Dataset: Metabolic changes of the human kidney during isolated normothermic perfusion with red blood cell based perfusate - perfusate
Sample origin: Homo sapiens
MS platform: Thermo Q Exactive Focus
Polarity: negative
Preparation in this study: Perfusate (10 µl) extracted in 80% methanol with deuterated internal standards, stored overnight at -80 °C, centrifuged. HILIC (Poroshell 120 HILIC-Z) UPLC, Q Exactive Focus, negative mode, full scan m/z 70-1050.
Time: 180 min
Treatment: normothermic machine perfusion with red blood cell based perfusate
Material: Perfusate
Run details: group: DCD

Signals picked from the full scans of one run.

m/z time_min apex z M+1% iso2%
259.091 10.44 1.8e5 1 12 -
375.126 10.44 1.7e5 1 15 -
214.039 10.44 8.8e4 - - -
191.056 10.44 8.2e4 - - -
405.136 10.44 6.5e4 - - -
286.042 10.44 4.2e4 - - -
244.055 10.44 4.1e4 - - -
172.061 10.44 3.8e4 - - -
304.052 10.45 2.0e5 1 11 9
157.050 10.45 1.7e5 1 10 -
200.054 10.45 1.3e5 - - -
308.098 10.45 5.2e4 - - -
128.033 10.46 3.7e4 - - -
116.921 10.46 4.9e4 - - -
119.070 10.46 4.2e4 - - -
264.002 10.46 3.3e4 - - -
134.054 10.46 2.9e4 - - -
153.992 10.47 4.4e4 - - -
181.014 10.47 3.3e4 - - -
217.976 10.47 5.3e4 - - -
160.081 10.47 5.3e4 - - -
72.009 10.47 3.7e4 - - -
119.054 10.49 1.9e5 1 12 -
194.038 10.49 6.8e4 - - -
122.033 10.50 4.8e4 - - -
292.016 10.52 1.1e5 - - -
248.989 10.52 3.3e4 - - -
151.026 10.54 2.5e5 - - -
271.102 10.54 7.3e4 - - -
173.056 10.55 3.1e4 - - -
122.033 10.59 4.7e4 - - -
283.113 10.59 4.2e4 - - -
215.040 10.59 8.3e4 - - -
212.066 10.60 6.4e4 - - -
152.044 10.60 6.4e4 - - -
119.070 10.60 4.0e4 - - -
417.148 10.61 8.1e4 1 20 -
217.108 10.61 6.3e4 - - -
96.986 10.63 4.1e4 - - -
98.972 10.64 7.9e4 - - -
143.035 10.64 7.7e4 - - -
142.979 10.66 5.5e4 - - -
143.915 10.68 4.3e4 - - -
153.032 10.68 3.0e4 - - -
188.101 10.68 5.0e4 - - -
144.030 10.68 4.0e4 - - -
615.174 10.68 4.0e4 - - -
152.986 10.68 3.6e4 - - -
125.900 10.70 2.9e4 - - -
142.996 10.72 6.8e4 - - -
132.030 10.72 4.9e4 - - -
231.087 10.72 3.5e4 - - -
203.056 10.73 1.2e5 - - -
555.153 10.73 7.7e4 1 31 19
173.045 10.73 8.2e4 - - -
216.023 10.73 6.5e4 - - -
157.014 10.73 3.5e4 - - -
189.013 10.74 1.1e5 - - -
201.077 10.74 3.8e4 - - -
231.059 10.75 7.7e4 - - -
215.092 10.75 3.1e4 - - -
230.039 10.75 1.1e5 - - -
272.086 10.75 7.0e4 - - -
331.063 10.75 6.2e4 - - -
200.023 10.76 4.6e4 - - -
221.066 10.76 4.5e4 - - -
217.071 10.76 3.5e4 - - -
305.011 10.76 3.2e4 - - -
278.000 10.76 9.4e4 - - -
416.144 10.76 5.6e4 - - -
290.037 10.77 1.4e5 - - -
147.021 10.77 7.4e4 - - -
263.113 10.77 5.2e4 - - -
319.026 10.77 5.1e4 - - -
317.047 10.77 4.9e4 - - -
233.103 10.77 4.4e4 - - -
258.070 10.77 3.5e4 - - -
74.025 10.78 1.8e5 - - -
159.030 10.78 6.1e4 - - -
272.062 10.78 5.7e4 - - -
122.033 10.78 4.9e4 - - -
237.949 10.78 4.7e4 - - -
250.104 10.78 4.5e4 - - -
272.026 10.78 3.3e4 - - -
413.170 10.78 3.3e4 - - -
146.059 10.78 3.2e4 - - -
189.077 10.78 7.5e4 - - -
106.042 10.78 4.7e4 - - -
219.087 10.79 3.9e4 - - -
127.051 10.80 1.4e5 - - -
113.036 10.80 7.9e4 - - -
404.104 10.80 5.9e4 - - -
235.953 10.80 1.6e5 - - -
234.044 10.80 8.5e4 - - -
203.960 10.80 7.3e4 - - -
208.057 10.80 5.4e4 - - -
159.970 10.80 4.8e4 - - -
144.027 10.80 4.6e4 - - -
152.033 10.80 4.4e4 - - -
167.043 10.80 4.4e4 - - -
227.065 10.80 4.3e4 - - -
200.997 10.81 3.5e4 - - -
165.040 10.81 2.2e5 - - -
138.970 10.81 1.4e5 - - -
218.067 10.81 9.4e4 - - -
202.072 10.81 8.9e4 - - -
202.012 10.81 8.4e4 - - -
172.968 10.81 6.9e4 - - -
143.071 10.81 6.3e4 - - -
203.092 10.81 4.9e4 - - -
202.945 10.81 3.7e4 - - -
240.000 10.82 2.5e5 - - -
205.035 10.82 1.9e5 1 8 -
232.046 10.82 1.8e5 1 10 -
195.906 10.82 1.7e5 - - -
391.121 10.82 1.7e5 - - -
175.024 10.82 1.5e5 - - -
238.942 10.82 1.4e5 - - -
132.030 10.82 1.3e5 - - -
160.025 10.82 9.9e4 - - -
186.038 10.82 9.0e4 - - -
189.040 10.82 8.7e4 - - -
284.919 10.82 7.3e4 - - -
432.147 10.82 7.2e4 - - -
192.911 10.82 6.4e4 - - -
244.987 10.82 5.9e4 - - -
292.115 10.82 5.5e4 - - -
190.018 10.82 5.5e4 - - -
187.024 10.82 5.0e4 - - -
281.027 10.82 4.6e4 - - -
157.986 10.82 4.4e4 - - -
418.131 10.82 4.3e4 - - -
299.024 10.82 4.2e4 - - -
204.051 10.82 4.1e4 - - -
272.883 10.82 4.0e4 - - -
112.040 10.82 3.9e4 - - -
161.913 10.82 3.6e4 - - -
274.824 10.83 6.6e4 - - -
196.902 10.83 4.3e4 - - -
355.088 10.83 3.2e4 - - -
186.986 10.83 3.1e4 - - -
222.947 10.83 3.1e4 - - -
114.019 10.83 5.1e4 - - -
257.016 10.83 3.1e4 - - -
195.915 10.83 3.0e4 - - -
191.019 10.84 1.4e5 - - -
161.009 10.84 7.2e4 - - -
460.080 10.84 6.9e4 - - -
147.946 10.84 3.0e4 - - -
315.041 10.85 2.0e5 1 11 -
551.091 10.85 1.4e5 1 23 -
207.014 10.85 7.4e4 - - -
272.826 10.85 6.2e4 - - -
272.893 10.85 6.2e4 - - -
497.128 10.85 4.8e4 - - -
470.132 10.85 4.1e4 - - -
550.094 10.85 3.4e4 - - -
182.997 10.86 1.2e5 - - -
107.045 10.86 4.7e4 - - -
158.009 10.86 4.4e4 - - -
168.980 10.86 7.2e4 - - -
119.000 10.86 4.9e4 - - -
453.101 10.87 1.0e5 - - -
462.079 10.87 4.9e4 - - -
392.123 10.87 3.1e4 - - -
131.023 10.87 3.0e4 - - -
276.988 10.87 3.0e4 - - -
148.052 10.87 7.5e4 - - -
223.046 10.87 3.9e4 - - -
533.009 10.89 5.2e4 - - -
122.032 10.89 3.5e4 - - -
561.148 10.89 7.4e4 - - -
531.011 10.89 5.8e4 - - -
125.900 10.89 3.3e4 - - -
357.282 10.89 3.0e4 - - -
220.119 10.90 1.3e5 - - -
722.201 10.91 1.4e5 - - -
716.216 10.91 7.3e4 - - -
401.129 10.91 4.0e4 - - -
75.008 10.91 3.5e4 - - -
148.052 10.92 9.0e4 - - -
146.082 10.92 3.3e4 - - -
452.045 10.92 4.1e4 - - -
140.986 10.93 4.2e4 - - -
96.960 10.93 2.7e5 - - -
355.995 10.93 1.7e5 - - -
353.997 10.93 1.6e5 - - -
317.039 10.93 6.9e4 - - -
715.212 10.94 2.6e5 - - -
369.982 10.94 1.7e5 - - -
471.048 10.94 1.6e5 1 15 9
182.068 10.94 3.6e4 - - -
357.288 10.94 3.0e4 - - -
533.067 10.95 3.1e4 - - -
379.085 10.96 6.5e4 - - -
140.986 10.96 4.0e4 - - -
125.900 10.96 2.9e4 - - -
706.110 10.96 2.0e5 - - -
705.111 10.96 1.6e5 - - -
635.086 10.96 1.5e5 1 61 22
